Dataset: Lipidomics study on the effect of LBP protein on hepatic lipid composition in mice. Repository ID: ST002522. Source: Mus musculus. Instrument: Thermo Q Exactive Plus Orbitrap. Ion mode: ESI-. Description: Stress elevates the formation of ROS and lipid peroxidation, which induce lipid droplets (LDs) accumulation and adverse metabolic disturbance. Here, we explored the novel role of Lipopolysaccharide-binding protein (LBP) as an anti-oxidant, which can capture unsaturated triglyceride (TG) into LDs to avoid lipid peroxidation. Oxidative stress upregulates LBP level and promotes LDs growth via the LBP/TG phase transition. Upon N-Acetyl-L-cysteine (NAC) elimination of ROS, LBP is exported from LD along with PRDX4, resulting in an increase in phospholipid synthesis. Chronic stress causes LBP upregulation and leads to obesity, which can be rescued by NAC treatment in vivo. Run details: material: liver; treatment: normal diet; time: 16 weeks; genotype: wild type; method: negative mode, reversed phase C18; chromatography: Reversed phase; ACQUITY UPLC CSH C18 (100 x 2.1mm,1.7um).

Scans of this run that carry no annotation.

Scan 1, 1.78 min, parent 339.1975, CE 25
BEGIN PEAKS
156.996 <1>
186.927 <2>
339.198 <100>
END PEAKS

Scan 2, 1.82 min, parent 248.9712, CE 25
BEGIN PEAKS
112.984 <23>
142.992 <1>
151.023 <1>
180.910 <14>
203.012 <3>
248.971 <100>
END PEAKS

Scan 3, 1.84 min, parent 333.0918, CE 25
BEGIN PEAKS
86.120 <4>
89.023 <100>
112.984 <24>
152.952 <4>
196.884 <5>
202.976 <5>
203.012 <6>
227.243 <11>
243.061 <27>
248.899 <9>
265.146 <10>
END PEAKS

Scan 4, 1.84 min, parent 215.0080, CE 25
BEGIN PEAKS
214.958 <1>
215.008 <100>
215.056 <1>
215.127 <1>
END PEAKS

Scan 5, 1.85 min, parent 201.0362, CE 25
BEGIN PEAKS
89.023 <100>
139.111 <4>
201.036 <12>
END PEAKS

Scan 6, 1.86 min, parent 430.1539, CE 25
BEGIN PEAKS
89.023 <100>
91.075 <21>
101.604 <30>
131.746 <25>
199.718 <27>
228.771 <55>
299.435 <28>
301.547 <37>
END PEAKS

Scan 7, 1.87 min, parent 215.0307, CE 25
BEGIN PEAKS
215.008 <100>
215.047 <1>
215.057 <1>
215.126 <1>
END PEAKS

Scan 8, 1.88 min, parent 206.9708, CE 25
BEGIN PEAKS
118.991 <16>
121.028 <4>
139.000 <5>
161.044 <20>
162.981 <100>
206.971 <49>
END PEAKS

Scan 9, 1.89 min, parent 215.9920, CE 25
BEGIN PEAKS
89.023 <1>
104.033 <2>
144.007 <2>
215.992 <100>
END PEAKS

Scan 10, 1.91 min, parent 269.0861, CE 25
BEGIN PEAKS
89.023 <100>
END PEAKS

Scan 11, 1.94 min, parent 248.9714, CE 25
BEGIN PEAKS
110.936 <2>
112.984 <38>
136.908 <2>
142.991 <2>
151.025 <2>
168.042 <1>
180.910 <26>
182.795 <1>
190.897 <1>
198.922 <2>
203.012 <3>
220.902 <2>
227.856 <2>
248.971 <100>
END PEAKS

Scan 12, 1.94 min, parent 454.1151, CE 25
BEGIN PEAKS
78.273 <78>
230.522 <86>
278.329 <100>
447.532 <86>
END PEAKS

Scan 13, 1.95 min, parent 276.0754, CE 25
BEGIN PEAKS
89.023 <7>
114.023 <7>
156.033 <9>
186.044 <22>
216.054 <10>
230.015 <6>
276.075 <100>
END PEAKS

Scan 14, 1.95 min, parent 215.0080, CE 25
BEGIN PEAKS
214.958 <1>
215.008 <100>
215.126 <1>
END PEAKS

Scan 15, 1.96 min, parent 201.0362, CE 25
BEGIN PEAKS
89.023 <100>
139.111 <4>
183.101 <2>
201.037 <11>
END PEAKS

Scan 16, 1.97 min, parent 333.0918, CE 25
BEGIN PEAKS
89.023 <100>
112.984 <27>
178.949 <5>
180.911 <5>
196.884 <8>
200.053 <6>
218.981 <6>
243.061 <26>
248.899 <9>
265.145 <16>
END PEAKS

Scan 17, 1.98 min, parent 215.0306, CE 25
BEGIN PEAKS
214.958 <1>
215.008 <100>
215.047 <1>
215.056 <1>
215.126 <1>
END PEAKS

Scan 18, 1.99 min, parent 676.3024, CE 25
BEGIN PEAKS
76.099 <2>
96.959 <2>
112.984 <100>
180.972 <8>
537.822 <2>
END PEAKS

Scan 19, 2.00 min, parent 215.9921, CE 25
BEGIN PEAKS
89.023 <1>
104.033 <3>
144.007 <2>
215.991 <100>
END PEAKS

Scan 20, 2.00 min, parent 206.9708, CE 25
BEGIN PEAKS
118.991 <14>
121.028 <3>
138.999 <3>
161.044 <17>
162.981 <100>
206.971 <45>
END PEAKS

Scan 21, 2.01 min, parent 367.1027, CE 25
BEGIN PEAKS
85.055 <3>
110.940 <4>
113.022 <5>
157.030 <5>
161.905 <3>
169.028 <3>
187.038 <6>
205.050 <4>
227.014 <9>
247.061 <8>
277.072 <8>
307.082 <10>
348.931 <4>
367.103 <100>
END PEAKS

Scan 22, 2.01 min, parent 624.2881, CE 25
BEGIN PEAKS
101.023 <28>
128.958 <100>
204.900 <22>
255.233 <38>
469.675 <26>
480.307 <65>
END PEAKS

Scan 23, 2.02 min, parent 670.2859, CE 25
BEGIN PEAKS
144.894 <3>
146.959 <26>
168.047 <3>
174.929 <3>
174.954 <100>
294.981 <3>
END PEAKS

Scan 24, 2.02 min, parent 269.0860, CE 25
BEGIN PEAKS
89.023 <100>
119.033 <3>
END PEAKS

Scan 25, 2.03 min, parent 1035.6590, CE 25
BEGIN PEAKS
144.898 <2>
145.921 <2>
224.066 <3>
231.081 <3>
255.231 <33>
347.222 <2>
480.227 <5>
480.306 <100>
540.326 <8>
558.063 <2>
END PEAKS

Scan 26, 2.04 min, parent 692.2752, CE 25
BEGIN PEAKS
102.955 <6>
112.984 <100>
127.856 <4>
251.756 <4>
395.121 <4>
480.308 <7>
END PEAKS

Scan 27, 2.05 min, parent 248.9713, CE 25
BEGIN PEAKS
112.984 <20>
142.991 <2>
151.024 <2>
173.001 <1>
180.910 <11>
197.085 <1>
203.012 <3>
227.866 <3>
248.971 <100>
END PEAKS

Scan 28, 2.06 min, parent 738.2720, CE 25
BEGIN PEAKS
89.023 <2>
110.932 <3>
146.960 <7>
154.808 <2>
157.010 <3>
174.954 <100>
242.942 <9>
545.096 <3>
END PEAKS

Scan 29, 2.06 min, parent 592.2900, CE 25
BEGIN PEAKS
96.958 <100>
117.139 <6>
192.232 <6>
290.984 <7>
378.093 <7>
533.591 <7>
566.847 <7>
END PEAKS

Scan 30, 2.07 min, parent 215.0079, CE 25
BEGIN PEAKS
215.008 <100>
215.047 <1>
215.057 <1>
215.127 <1>
END PEAKS

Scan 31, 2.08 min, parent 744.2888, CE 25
BEGIN PEAKS
112.984 <100>
140.829 <5>
164.925 <6>
180.971 <9>
235.057 <5>
248.898 <8>
248.959 <8>
527.180 <5>
675.906 <6>
707.512 <5>
END PEAKS

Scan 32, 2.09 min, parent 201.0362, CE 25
BEGIN PEAKS
89.023 <100>
139.111 <4>
183.101 <2>
201.036 <10>
END PEAKS

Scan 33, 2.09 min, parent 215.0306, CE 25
BEGIN PEAKS
214.959 <1>
215.008 <100>
215.126 <1>
END PEAKS

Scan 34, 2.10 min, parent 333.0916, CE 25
BEGIN PEAKS
89.023 <100>
103.863 <5>
112.984 <17>
139.047 <5>
174.955 <6>
180.911 <5>
243.060 <28>
265.146 <18>
330.843 <6>
END PEAKS

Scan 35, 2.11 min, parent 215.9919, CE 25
BEGIN PEAKS
89.023 <1>
104.034 <2>
144.007 <2>
215.992 <100>
END PEAKS

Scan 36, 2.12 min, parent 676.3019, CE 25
BEGIN PEAKS
96.958 <4>
112.984 <100>
180.972 <6>
END PEAKS

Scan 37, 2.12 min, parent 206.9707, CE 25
BEGIN PEAKS
118.991 <15>
121.027 <3>
161.044 <16>
162.981 <100>
206.971 <45>
END PEAKS

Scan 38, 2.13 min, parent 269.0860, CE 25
BEGIN PEAKS
89.023 <100>
101.023 <2>
END PEAKS

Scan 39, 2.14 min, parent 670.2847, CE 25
BEGIN PEAKS
118.965 <2>
146.959 <23>
174.954 <100>
226.833 <4>
END PEAKS

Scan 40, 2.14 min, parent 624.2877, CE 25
BEGIN PEAKS
128.958 <100>
150.052 <35>
203.033 <36>
255.229 <56>
480.304 <86>
END PEAKS

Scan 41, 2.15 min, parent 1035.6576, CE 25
BEGIN PEAKS
219.046 <4>
227.099 <10>
227.121 <5>
255.231 <40>
480.307 <100>
540.330 <5>
END PEAKS

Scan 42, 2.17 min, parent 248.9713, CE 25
BEGIN PEAKS
83.875 <1>
110.933 <1>
112.984 <19>
142.991 <2>
163.034 <1>
180.910 <13>
198.923 <1>
203.013 <2>
228.786 <2>
248.971 <100>
END PEAKS

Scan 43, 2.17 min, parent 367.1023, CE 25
BEGIN PEAKS
113.023 <5>
187.041 <5>
212.179 <4>
247.062 <7>
277.072 <9>
307.083 <10>
367.103 <100>
END PEAKS

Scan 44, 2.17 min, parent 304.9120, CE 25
BEGIN PEAKS
146.959 <17>
174.954 <100>
208.968 <3>
304.914 <5>
END PEAKS

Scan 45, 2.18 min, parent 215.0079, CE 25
BEGIN PEAKS
214.959 <1>
215.008 <100>
215.056 <1>
215.127 <1>
END PEAKS

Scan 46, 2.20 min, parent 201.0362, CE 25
BEGIN PEAKS
89.023 <100>
139.111 <6>
183.101 <3>
201.036 <12>
END PEAKS

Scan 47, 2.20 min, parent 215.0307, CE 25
BEGIN PEAKS
215.008 <100>
215.047 <1>
215.057 <1>
215.125 <1>
END PEAKS

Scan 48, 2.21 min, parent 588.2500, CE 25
BEGIN PEAKS
150.880 <11>
196.037 <12>
255.232 <47>
303.232 <25>
344.342 <11>
452.276 <100>
520.254 <19>
END PEAKS

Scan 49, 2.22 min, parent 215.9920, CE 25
BEGIN PEAKS
89.022 <1>
104.033 <1>
144.007 <3>
215.991 <100>
END PEAKS

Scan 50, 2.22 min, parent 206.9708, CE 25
BEGIN PEAKS
118.991 <14>
139.000 <3>
161.044 <14>
162.981 <100>
206.971 <46>
END PEAKS

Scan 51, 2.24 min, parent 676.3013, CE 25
BEGIN PEAKS
96.958 <5>
112.984 <100>
180.973 <8>
214.837 <4>
297.998 <5>
401.283 <5>
562.243 <26>
630.241 <6>
668.426 <4>
END PEAKS

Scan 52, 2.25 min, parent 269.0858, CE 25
BEGIN PEAKS
89.023 <100>
101.023 <2>
END PEAKS

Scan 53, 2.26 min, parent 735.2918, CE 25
BEGIN PEAKS
80.934 <3>
87.986 <3>
140.183 <3>
152.980 <3>
152.994 <8>
169.877 <3>
229.132 <6>
241.011 <6>
283.263 <12>
315.046 <9>
390.933 <3>
393.364 <3>
419.255 <5>
504.011 <3>
599.317 <100>
686.966 <3>
END PEAKS

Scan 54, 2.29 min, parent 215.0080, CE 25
BEGIN PEAKS
214.959 <1>
214.969 <1>
215.008 <100>
215.056 <1>
215.126 <1>
END PEAKS

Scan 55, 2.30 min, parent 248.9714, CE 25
BEGIN PEAKS
110.936 <1>
112.984 <24>
118.137 <1>
168.051 <1>
180.910 <17>
198.921 <1>
203.012 <2>
228.052 <1>
228.073 <1>
248.971 <100>
END PEAKS

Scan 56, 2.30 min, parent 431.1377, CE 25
BEGIN PEAKS
76.934 <10>
89.023 <100>
97.027 <10>
101.022 <17>
113.023 <19>
114.140 <9>
144.942 <11>
161.043 <46>
174.954 <13>
179.054 <20>
206.039 <9>
209.061 <9>
221.064 <28>
231.803 <11>
294.884 <15>
END PEAKS

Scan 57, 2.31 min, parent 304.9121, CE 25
BEGIN PEAKS
146.959 <17>
158.977 <3>
174.954 <100>
208.969 <5>
248.922 <2>
304.912 <4>
END PEAKS

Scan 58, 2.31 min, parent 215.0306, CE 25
BEGIN PEAKS
214.969 <1>
215.008 <100>
215.047 <1>
215.057 <1>
215.126 <1>
END PEAKS

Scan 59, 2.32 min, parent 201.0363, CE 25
BEGIN PEAKS
89.023 <100>
139.111 <9>
157.085 <3>
183.101 <5>
201.037 <11>
END PEAKS

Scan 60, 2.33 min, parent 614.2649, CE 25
BEGIN PEAKS
106.027 <8>
122.119 <7>
152.995 <14>
221.214 <8>
281.247 <62>
478.291 <100>
546.277 <44>
END PEAKS
